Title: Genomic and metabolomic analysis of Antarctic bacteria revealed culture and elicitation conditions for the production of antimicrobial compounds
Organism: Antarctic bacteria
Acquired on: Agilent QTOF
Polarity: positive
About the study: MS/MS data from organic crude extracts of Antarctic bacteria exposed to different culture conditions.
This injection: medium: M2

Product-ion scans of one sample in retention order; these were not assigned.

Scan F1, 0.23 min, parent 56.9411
MZ 55.934 INT 999
MZ 56.932 INT 175

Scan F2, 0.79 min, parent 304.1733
MZ 55.005 INT 42
MZ 55.043 INT 999
MZ 56.045 INT 118
MZ 57.022 INT 50
MZ 61.033 INT 43
MZ 65.021 INT 45
MZ 68.034 INT 110
MZ 69.021 INT 148
MZ 70.014 INT 130
MZ 70.052 INT 54
MZ 70.999 INT 153
MZ 72.919 INT 50
MZ 80.033 INT 97
MZ 81.019 INT 107
MZ 82.984 INT 50
MZ 92.979 INT 72
MZ 95.042 INT 67
MZ 96.027 INT 50
MZ 97.011 INT 88
MZ 104.025 INT 40
MZ 108.043 INT 51
MZ 109.025 INT 66
MZ 110.076 INT 53
MZ 122.030 INT 49
MZ 130.036 INT 45
MZ 131.057 INT 44
MZ 135.000 INT 65
MZ 180.039 INT 42

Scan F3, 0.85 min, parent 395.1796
MZ 53.027 INT 66
MZ 55.007 INT 33
MZ 57.021 INT 83
MZ 69.021 INT 129
MZ 71.000 INT 35
MZ 73.012 INT 38
MZ 77.022 INT 38
MZ 85.009 INT 23
MZ 93.050 INT 93
MZ 107.025 INT 24
MZ 120.058 INT 49
MZ 131.037 INT 32
MZ 132.042 INT 125
MZ 133.049 INT 30
MZ 146.055 INT 37
MZ 147.063 INT 999
MZ 148.067 INT 102
MZ 149.069 INT 22
MZ 159.061 INT 26
MZ 170.032 INT 34
MZ 185.068 INT 33

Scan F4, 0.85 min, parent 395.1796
MZ 53.028 INT 122
MZ 54.029 INT 36
MZ 55.007 INT 74
MZ 57.023 INT 64
MZ 61.018 INT 34
MZ 69.019 INT 44
MZ 70.023 INT 44
MZ 70.999 INT 40
MZ 73.016 INT 23
MZ 77.025 INT 23
MZ 91.034 INT 29
MZ 105.050 INT 29
MZ 106.905 INT 27
MZ 120.063 INT 53
MZ 131.043 INT 45
MZ 132.041 INT 258
MZ 133.048 INT 26
MZ 145.046 INT 33
MZ 146.056 INT 38
MZ 147.064 INT 999
MZ 148.066 INT 174
MZ 215.078 INT 21

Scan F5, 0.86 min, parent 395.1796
MZ 53.038 INT 230
MZ 55.018 INT 76
MZ 57.031 INT 85
MZ 57.068 INT 45
MZ 58.038 INT 55
MZ 58.063 INT 22
MZ 61.027 INT 31
MZ 69.033 INT 219
MZ 71.010 INT 47
MZ 73.029 INT 30
MZ 77.037 INT 33
MZ 87.045 INT 34
MZ 91.058 INT 24
MZ 95.059 INT 29
MZ 98.026 INT 25
MZ 102.006 INT 25
MZ 103.055 INT 33
MZ 120.080 INT 115
MZ 129.063 INT 21
MZ 131.060 INT 50
MZ 132.070 INT 189
MZ 145.075 INT 122
MZ 147.092 INT 999
MZ 148.094 INT 240
MZ 161.069 INT 22
MZ 171.085 INT 22
MZ 197.104 INT 20
MZ 352.717 INT 22

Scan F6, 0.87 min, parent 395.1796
MZ 53.038 INT 140
MZ 56.965 INT 24
MZ 57.033 INT 104
MZ 69.033 INT 104
MZ 71.013 INT 28
MZ 77.035 INT 23
MZ 81.035 INT 21
MZ 83.051 INT 27
MZ 93.069 INT 25
MZ 103.053 INT 20
MZ 117.052 INT 23
MZ 120.079 INT 105
MZ 121.021 INT 23
MZ 131.058 INT 50
MZ 132.067 INT 181
MZ 145.073 INT 25
MZ 146.078 INT 29
MZ 147.091 INT 999
MZ 148.095 INT 62
MZ 161.105 INT 35
MZ 185.113 INT 45

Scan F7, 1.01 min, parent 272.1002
MZ 51.035 INT 254
MZ 65.051 INT 499
MZ 78.048 INT 315
MZ 79.066 INT 247
MZ 82.993 INT 932
MZ 91.070 INT 531
MZ 92.066 INT 792
MZ 94.091 INT 532
MZ 111.082 INT 335
MZ 115.077 INT 456
MZ 116.074 INT 704
MZ 128.082 INT 376
MZ 140.075 INT 407
MZ 141.081 INT 999
MZ 142.089 INT 660
MZ 143.090 INT 300
MZ 145.104 INT 379
MZ 153.080 INT 230
MZ 154.089 INT 675
MZ 155.098 INT 260
MZ 156.068 INT 432
MZ 156.095 INT 518
MZ 168.094 INT 269
MZ 170.109 INT 438
MZ 181.113 INT 605
MZ 183.126 INT 654
MZ 197.118 INT 233
MZ 206.115 INT 989

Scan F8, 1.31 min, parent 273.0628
MZ 51.022 INT 174
MZ 53.038 INT 123
MZ 55.017 INT 35
MZ 55.055 INT 42
MZ 65.038 INT 117
MZ 77.038 INT 999
MZ 78.038 INT 78
MZ 79.052 INT 164
MZ 89.038 INT 49
MZ 91.053 INT 72
MZ 92.046 INT 72
MZ 95.951 INT 92
MZ 106.066 INT 32
MZ 107.049 INT 270
MZ 108.053 INT 75
MZ 115.052 INT 653
MZ 116.053 INT 150
MZ 127.050 INT 96
MZ 134.067 INT 107
MZ 142.066 INT 226
MZ 158.060 INT 141
MZ 167.065 INT 103
MZ 168.063 INT 283
MZ 169.075 INT 127
MZ 176.049 INT 59
MZ 182.059 INT 82
MZ 208.059 INT 50

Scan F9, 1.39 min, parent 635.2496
MZ 81.070 INT 296
MZ 96.075 INT 760
MZ 130.070 INT 365
MZ 136.068 INT 464
MZ 140.067 INT 999
MZ 147.109 INT 634
MZ 181.076 INT 524
MZ 187.038 INT 391
MZ 190.086 INT 350
MZ 214.072 INT 378
MZ 220.065 INT 733
MZ 221.988 INT 522
MZ 230.996 INT 313
MZ 235.991 INT 505
MZ 268.002 INT 357
MZ 273.085 INT 569
MZ 295.093 INT 773
MZ 307.110 INT 879
MZ 308.073 INT 539
MZ 338.125 INT 356
MZ 343.168 INT 437
MZ 345.142 INT 426
MZ 355.010 INT 590
MZ 360.137 INT 465
MZ 362.103 INT 770
MZ 363.065 INT 333
MZ 371.022 INT 619
MZ 383.187 INT 527

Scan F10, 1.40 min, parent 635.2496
MZ 59.049 INT 452
MZ 59.071 INT 956
MZ 95.048 INT 418
MZ 95.079 INT 296
MZ 107.059 INT 306
MZ 110.029 INT 852
MZ 139.030 INT 794
MZ 143.029 INT 869
MZ 147.096 INT 315
MZ 151.046 INT 990
MZ 192.060 INT 569
MZ 195.062 INT 642
MZ 221.104 INT 340
MZ 221.909 INT 542
MZ 224.111 INT 732
MZ 231.092 INT 357
MZ 232.110 INT 296
MZ 265.095 INT 344
MZ 273.086 INT 525
MZ 285.950 INT 502
MZ 291.140 INT 325
MZ 296.136 INT 804
MZ 298.044 INT 363
MZ 334.837 INT 471
MZ 359.137 INT 999
MZ 376.127 INT 354
MZ 463.241 INT 386
MZ 491.151 INT 626

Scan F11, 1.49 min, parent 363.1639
MZ 69.014 INT 999
MZ 70.017 INT 178
MZ 87.019 INT 147
MZ 88.025 INT 23
MZ 93.046 INT 37
MZ 115.022 INT 34
MZ 153.007 INT 34
MZ 169.026 INT 35
MZ 278.017 INT 31

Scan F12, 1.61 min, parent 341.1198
MZ 53.031 INT 261
MZ 55.046 INT 651
MZ 69.026 INT 495
MZ 70.058 INT 209
MZ 71.008 INT 218
MZ 72.074 INT 254
MZ 77.031 INT 742
MZ 78.026 INT 422
MZ 79.019 INT 280
MZ 85.995 INT 350
MZ 89.025 INT 310
MZ 91.043 INT 519
MZ 102.022 INT 830
MZ 103.025 INT 709
MZ 104.036 INT 201
MZ 107.049 INT 235
MZ 115.040 INT 470
MZ 117.040 INT 259
MZ 128.053 INT 373
MZ 129.031 INT 999
MZ 129.042 INT 680
MZ 130.040 INT 259
MZ 130.050 INT 237
MZ 154.042 INT 240
MZ 155.030 INT 233
MZ 156.037 INT 478
MZ 194.054 INT 478
MZ 238.085 INT 239

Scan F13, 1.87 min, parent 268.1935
MZ 51.017 INT 435
MZ 52.025 INT 102
MZ 65.031 INT 322
MZ 66.037 INT 303
MZ 77.029 INT 639
MZ 78.035 INT 218
MZ 79.043 INT 126
MZ 80.040 INT 165
MZ 90.033 INT 130
MZ 91.043 INT 570
MZ 92.040 INT 149
MZ 106.056 INT 129
MZ 107.049 INT 289
MZ 117.044 INT 335
MZ 118.051 INT 589
MZ 119.055 INT 107
MZ 127.037 INT 182
MZ 128.041 INT 160
MZ 129.055 INT 124
MZ 131.056 INT 103
MZ 140.033 INT 167
MZ 141.039 INT 105
MZ 143.052 INT 152
MZ 166.044 INT 191
MZ 167.053 INT 999
MZ 168.060 INT 878
MZ 182.073 INT 236
MZ 183.075 INT 130

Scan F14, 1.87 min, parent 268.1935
MZ 51.015 INT 172
MZ 65.032 INT 236
MZ 66.038 INT 151
MZ 77.030 INT 716
MZ 80.039 INT 179
MZ 89.027 INT 85
MZ 91.045 INT 582
MZ 92.040 INT 139
MZ 92.049 INT 137
MZ 93.047 INT 91
MZ 104.035 INT 82
MZ 106.053 INT 105
MZ 107.049 INT 175
MZ 117.042 INT 387
MZ 118.052 INT 507
MZ 127.039 INT 171
MZ 128.045 INT 205
MZ 133.057 INT 94
MZ 139.037 INT 185
MZ 141.055 INT 139
MZ 166.043 INT 261
MZ 167.054 INT 999
MZ 168.062 INT 892
MZ 169.062 INT 115
MZ 181.057 INT 85
MZ 182.079 INT 172
MZ 183.064 INT 75
MZ 191.046 INT 142

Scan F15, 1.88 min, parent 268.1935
MZ 53.032 INT 96
MZ 65.031 INT 127
MZ 66.037 INT 190
MZ 67.040 INT 112
MZ 77.029 INT 363
MZ 90.037 INT 72
MZ 91.030 INT 335
MZ 91.042 INT 486
MZ 92.046 INT 115
MZ 92.056 INT 86
MZ 93.045 INT 84
MZ 106.052 INT 359
MZ 107.047 INT 122
MZ 115.042 INT 98
MZ 116.037 INT 74
MZ 117.044 INT 228
MZ 118.049 INT 521
MZ 128.046 INT 179
MZ 129.053 INT 229
MZ 139.038 INT 137
MZ 140.039 INT 130
MZ 154.050 INT 94
MZ 166.044 INT 160
MZ 167.052 INT 999
MZ 168.060 INT 574
MZ 169.066 INT 106
MZ 182.070 INT 77
MZ 183.069 INT 143

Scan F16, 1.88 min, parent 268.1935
MZ 65.031 INT 98
MZ 66.038 INT 457
MZ 77.030 INT 894
MZ 80.042 INT 373
MZ 90.021 INT 194
MZ 91.044 INT 754
MZ 92.046 INT 173
MZ 106.051 INT 89
MZ 107.046 INT 129
MZ 115.038 INT 160
MZ 116.044 INT 107
MZ 117.046 INT 140
MZ 118.052 INT 831
MZ 128.048 INT 215
MZ 129.052 INT 152
MZ 140.041 INT 130
MZ 141.053 INT 236
MZ 142.058 INT 172
MZ 143.057 INT 100
MZ 152.045 INT 103
MZ 154.048 INT 180
MZ 156.066 INT 94
MZ 166.044 INT 205
MZ 167.053 INT 886
MZ 168.061 INT 999
MZ 169.065 INT 159
MZ 182.060 INT 168
MZ 182.072 INT 185

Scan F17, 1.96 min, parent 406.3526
MZ 56.042 INT 68
MZ 57.065 INT 726
MZ 58.058 INT 264
MZ 69.061 INT 135
MZ 70.058 INT 999
MZ 71.061 INT 74
MZ 71.076 INT 73
MZ 72.036 INT 38
MZ 84.071 INT 64
MZ 86.048 INT 85
MZ 88.066 INT 62
MZ 89.051 INT 68
MZ 89.068 INT 112
MZ 136.084 INT 39
MZ 143.072 INT 27
MZ 147.097 INT 43
MZ 208.914 INT 75
MZ 261.027 INT 35

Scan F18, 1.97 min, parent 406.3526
MZ 55.032 INT 33
MZ 55.047 INT 144
MZ 57.063 INT 370
MZ 58.059 INT 130
MZ 58.907 INT 28
MZ 68.042 INT 32
MZ 70.057 INT 999
MZ 70.949 INT 37
MZ 71.060 INT 108
MZ 84.072 INT 129
MZ 88.066 INT 40
MZ 89.064 INT 21
MZ 92.050 INT 33
MZ 100.061 INT 86
MZ 102.083 INT 94
MZ 132.087 INT 57
MZ 142.859 INT 43
MZ 168.061 INT 34
MZ 170.071 INT 24
MZ 207.154 INT 23

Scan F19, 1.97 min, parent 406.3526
MZ 56.040 INT 78
MZ 57.062 INT 343
MZ 58.058 INT 263
MZ 60.036 INT 67
MZ 69.061 INT 109
MZ 70.056 INT 999
MZ 70.089 INT 26
MZ 84.074 INT 30
MZ 85.073 INT 39
MZ 85.092 INT 64
MZ 87.091 INT 56
MZ 88.064 INT 65
MZ 102.080 INT 135
MZ 115.076 INT 26
MZ 168.057 INT 36
MZ 235.065 INT 29
MZ 240.811 INT 42

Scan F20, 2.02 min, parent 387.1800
MZ 51.031 INT 39
MZ 53.047 INT 41
MZ 57.079 INT 21
MZ 65.049 INT 46
MZ 77.052 INT 508
MZ 78.056 INT 26
MZ 79.070 INT 492
MZ 80.072 INT 31
MZ 91.069 INT 83
MZ 93.083 INT 21
MZ 103.072 INT 263
MZ 104.078 INT 61
MZ 105.089 INT 999
MZ 106.090 INT 33
MZ 162.153 INT 25
MZ 200.114 INT 22

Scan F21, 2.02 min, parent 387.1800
MZ 51.017 INT 57
MZ 53.032 INT 52
MZ 65.030 INT 25
MZ 66.037 INT 22
MZ 77.030 INT 491
MZ 79.046 INT 385
MZ 80.050 INT 41
MZ 91.043 INT 66
MZ 103.043 INT 188
MZ 104.047 INT 20
MZ 105.058 INT 999
MZ 106.061 INT 87
MZ 128.046 INT 33

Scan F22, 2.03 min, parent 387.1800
MZ 51.016 INT 39
MZ 77.030 INT 561
MZ 78.034 INT 42
MZ 79.045 INT 490
MZ 91.045 INT 107
MZ 92.049 INT 21
MZ 93.062 INT 37
MZ 103.043 INT 232
MZ 105.059 INT 999
MZ 106.063 INT 137

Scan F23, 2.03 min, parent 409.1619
MZ 55.048 INT 273
MZ 55.929 INT 385
MZ 57.026 INT 358
MZ 69.005 INT 220
MZ 83.080 INT 237
MZ 107.047 INT 525
MZ 127.023 INT 999
MZ 131.044 INT 233
MZ 134.979 INT 251
MZ 137.040 INT 43
MZ 146.990 INT 439
MZ 167.035 INT 240
MZ 193.057 INT 185
MZ 199.031 INT 438
MZ 199.070 INT 190
MZ 267.086 INT 401
MZ 284.109 INT 178

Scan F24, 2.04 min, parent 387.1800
MZ 51.017 INT 35
MZ 57.062 INT 31
MZ 71.041 INT 21
MZ 74.008 INT 29
MZ 77.030 INT 585
MZ 78.032 INT 45
MZ 79.045 INT 246
MZ 80.049 INT 27
MZ 91.043 INT 117
MZ 103.042 INT 287
MZ 104.046 INT 71
MZ 105.058 INT 999
MZ 106.060 INT 59
MZ 121.086 INT 22
MZ 128.039 INT 28

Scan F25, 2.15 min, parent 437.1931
MZ 70.067 INT 188
MZ 79.057 INT 230
MZ 97.027 INT 999
MZ 105.076 INT 204
MZ 118.062 INT 510
MZ 135.110 INT 619
MZ 144.039 INT 588
MZ 146.067 INT 344
MZ 151.035 INT 442
MZ 173.128 INT 400
MZ 197.105 INT 278
MZ 199.088 INT 553
MZ 239.103 INT 217
MZ 261.108 INT 648
MZ 273.116 INT 359

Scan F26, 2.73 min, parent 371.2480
MZ 115.053 INT 26
MZ 157.087 INT 156
MZ 158.095 INT 44
MZ 182.097 INT 89
MZ 183.100 INT 40
MZ 184.111 INT 130
MZ 185.114 INT 26
MZ 324.161 INT 32
MZ 325.167 INT 90
MZ 326.167 INT 32
MZ 339.185 INT 999
MZ 340.188 INT 272
MZ 341.189 INT 43
MZ 355.213 INT 21

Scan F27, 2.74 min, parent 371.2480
MZ 157.088 INT 213
MZ 158.095 INT 70
MZ 169.086 INT 21
MZ 182.096 INT 95
MZ 183.100 INT 34
MZ 184.111 INT 138
MZ 185.114 INT 31
MZ 323.144 INT 26
MZ 325.166 INT 71
MZ 326.172 INT 30
MZ 339.186 INT 999
MZ 340.189 INT 286
MZ 341.194 INT 27

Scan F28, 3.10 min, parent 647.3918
MZ 57.034 INT 360
MZ 69.030 INT 901
MZ 77.037 INT 382
MZ 79.053 INT 445
MZ 83.048 INT 159
MZ 85.028 INT 423
MZ 93.073 INT 291
MZ 94.070 INT 345
MZ 102.088 INT 233
MZ 105.069 INT 999
MZ 121.065 INT 217
MZ 123.065 INT 360
MZ 134.099 INT 206
MZ 147.124 INT 32
MZ 256.258 INT 133
MZ 274.243 INT 147
MZ 282.196 INT 221
MZ 316.134 INT 245
MZ 367.748 INT 523
MZ 382.248 INT 387
MZ 403.189 INT 237

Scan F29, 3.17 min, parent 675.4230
MZ 70.037 INT 346
MZ 81.034 INT 182
MZ 85.032 INT 148
MZ 86.033 INT 98
MZ 107.084 INT 166
MZ 111.041 INT 45
MZ 112.023 INT 224
MZ 119.085 INT 999
MZ 132.077 INT 238
MZ 135.080 INT 301
MZ 161.090 INT 433
MZ 167.065 INT 151
MZ 174.126 INT 405
MZ 185.096 INT 201
MZ 584.381 INT 164
MZ 588.498 INT 50
